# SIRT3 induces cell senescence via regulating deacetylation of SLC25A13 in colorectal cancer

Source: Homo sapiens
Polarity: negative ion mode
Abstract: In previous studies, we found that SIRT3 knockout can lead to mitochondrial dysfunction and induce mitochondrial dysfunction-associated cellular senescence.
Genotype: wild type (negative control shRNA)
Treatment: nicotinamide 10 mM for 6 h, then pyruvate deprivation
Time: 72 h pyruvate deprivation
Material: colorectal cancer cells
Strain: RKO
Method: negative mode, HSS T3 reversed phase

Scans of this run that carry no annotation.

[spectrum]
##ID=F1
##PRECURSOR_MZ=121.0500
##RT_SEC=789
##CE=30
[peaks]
121.050/95
108.020/9
95.023/9
94.028/100
80.049/3
79.028/14
67.028/16
66.033/10
65.997/10
65.013/4

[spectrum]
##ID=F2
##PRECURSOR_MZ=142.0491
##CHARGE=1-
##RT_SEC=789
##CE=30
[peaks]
142.049/100
116.024/32
115.028/8
113.924/49
99.044/17
98.937/18

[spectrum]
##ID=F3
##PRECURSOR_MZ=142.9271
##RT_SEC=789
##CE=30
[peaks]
126.055/13
116.023/56
113.924/100
102.054/23
100.075/48
99.924/13
99.043/43
98.937/11
89.013/18
78.917/14
67.995/12
65.013/14

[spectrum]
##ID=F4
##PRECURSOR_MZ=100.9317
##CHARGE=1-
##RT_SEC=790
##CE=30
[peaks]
100.932/100
95.012/1
74.023/1
73.028/1
57.033/2
50.989/1

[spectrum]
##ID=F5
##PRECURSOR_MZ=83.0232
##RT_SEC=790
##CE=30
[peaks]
83.023/100
67.923/5
66.957/12

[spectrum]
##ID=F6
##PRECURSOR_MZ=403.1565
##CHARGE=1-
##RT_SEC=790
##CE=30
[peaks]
403.156/58
399.125/5
385.146/6
292.040/3
266.024/4
253.016/7
235.005/3
127.955/3
117.927/4
116.927/59
115.919/52
100.932/12
100.924/6
99.924/100

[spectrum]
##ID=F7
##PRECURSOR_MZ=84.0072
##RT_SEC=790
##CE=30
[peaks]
68.955/100
57.992/38
56.080/6

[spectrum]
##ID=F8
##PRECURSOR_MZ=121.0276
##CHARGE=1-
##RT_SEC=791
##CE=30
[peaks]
121.028/100
108.020/1
95.023/1
94.028/17
93.033/1
79.028/2
67.028/2
66.033/1
65.997/1

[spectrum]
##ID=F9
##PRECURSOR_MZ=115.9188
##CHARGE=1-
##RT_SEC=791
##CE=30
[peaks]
115.919/100
100.924/2
99.924/20
73.028/1

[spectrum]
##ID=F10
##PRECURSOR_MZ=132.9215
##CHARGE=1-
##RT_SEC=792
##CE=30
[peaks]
132.922/10
116.919/14
115.919/100
107.034/5
100.932/6

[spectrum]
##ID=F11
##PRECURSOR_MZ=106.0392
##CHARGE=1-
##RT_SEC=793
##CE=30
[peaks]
106.039/100
70.050/1
66.008/1
65.013/45
64.018/12

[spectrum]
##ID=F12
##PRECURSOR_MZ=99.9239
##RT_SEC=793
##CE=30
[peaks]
99.924/100
96.837/2
68.169/4

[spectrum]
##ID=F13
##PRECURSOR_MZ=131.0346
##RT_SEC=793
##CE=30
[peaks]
131.034/100
113.924/35
105.044/3
104.023/3
98.937/2
91.028/11
90.016/1
90.008/8
89.013/28
87.043/14
77.013/3
69.033/2
67.028/7
65.013/30

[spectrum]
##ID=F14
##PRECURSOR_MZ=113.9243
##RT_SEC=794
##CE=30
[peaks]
113.924/100
97.929/21
59.012/1

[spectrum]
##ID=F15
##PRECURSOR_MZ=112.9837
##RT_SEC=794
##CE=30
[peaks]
112.984/2
97.929/100
69.033/3
68.994/49

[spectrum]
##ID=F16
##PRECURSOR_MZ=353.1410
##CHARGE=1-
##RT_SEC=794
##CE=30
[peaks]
353.142/100
341.141/5
326.233/6
311.233/3
309.152/3
293.222/5
269.211/4
117.927/7
116.927/89
115.919/23
100.932/7
99.924/48
96.958/21
84.937/3

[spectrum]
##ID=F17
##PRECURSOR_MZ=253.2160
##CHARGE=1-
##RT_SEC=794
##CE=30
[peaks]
253.271/1
253.216/100
253.144/1

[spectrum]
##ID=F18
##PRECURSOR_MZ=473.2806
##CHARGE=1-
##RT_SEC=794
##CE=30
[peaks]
473.281/100
205.158/1

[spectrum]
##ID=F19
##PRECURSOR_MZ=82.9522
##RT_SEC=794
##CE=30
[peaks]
82.952/100
66.957/4

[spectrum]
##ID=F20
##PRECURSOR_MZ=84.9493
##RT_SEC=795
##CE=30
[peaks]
84.949/100
68.954/4
57.992/1

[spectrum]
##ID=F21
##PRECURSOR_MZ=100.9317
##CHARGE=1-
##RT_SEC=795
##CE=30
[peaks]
100.932/100
57.033/1

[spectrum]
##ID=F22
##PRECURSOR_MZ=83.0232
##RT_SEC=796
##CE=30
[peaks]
83.023/100
66.957/13

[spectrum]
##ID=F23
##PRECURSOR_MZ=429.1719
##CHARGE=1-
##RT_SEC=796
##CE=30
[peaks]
429.172/50
426.143/3
425.141/10
321.079/2
294.055/3
281.048/4
117.927/4
116.927/64
115.919/36
100.932/7
100.924/5
99.924/100

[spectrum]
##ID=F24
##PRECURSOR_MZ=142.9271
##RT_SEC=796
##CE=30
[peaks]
117.042/6
116.023/34
113.924/100
102.054/10
100.075/23
100.038/8
99.924/7
99.043/8
98.937/10
84.881/5
78.917/7
65.013/10

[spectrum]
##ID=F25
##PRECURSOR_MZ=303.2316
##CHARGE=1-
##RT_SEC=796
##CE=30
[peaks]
303.231/100
260.246/1
259.242/13
231.211/1
205.193/3
198.239/1
125.034/1
102.960/1
102.881/1
83.048/1
79.955/2
59.012/7

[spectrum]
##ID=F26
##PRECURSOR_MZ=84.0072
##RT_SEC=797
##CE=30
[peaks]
76.004/5
68.955/100
57.992/46

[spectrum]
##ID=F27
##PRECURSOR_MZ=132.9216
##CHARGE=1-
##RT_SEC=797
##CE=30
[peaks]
132.922/9
116.919/14
115.919/100
107.034/8
106.039/2
100.932/6
92.024/3
65.013/4

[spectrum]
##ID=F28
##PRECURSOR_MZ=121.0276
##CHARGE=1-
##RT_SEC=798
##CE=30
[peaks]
121.028/100
108.020/1
94.028/17
93.032/1
92.024/1
79.028/2
67.028/1
66.033/1
65.997/1

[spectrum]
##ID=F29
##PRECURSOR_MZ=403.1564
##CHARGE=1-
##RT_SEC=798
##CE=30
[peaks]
403.154/72
399.123/5
385.142/5
253.015/4
127.955/4
117.926/2
116.927/73
115.919/48
100.931/11
100.924/7
99.924/100

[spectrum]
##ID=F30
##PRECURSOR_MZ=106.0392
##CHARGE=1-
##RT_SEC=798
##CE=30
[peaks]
106.039/100
65.013/19
64.018/11
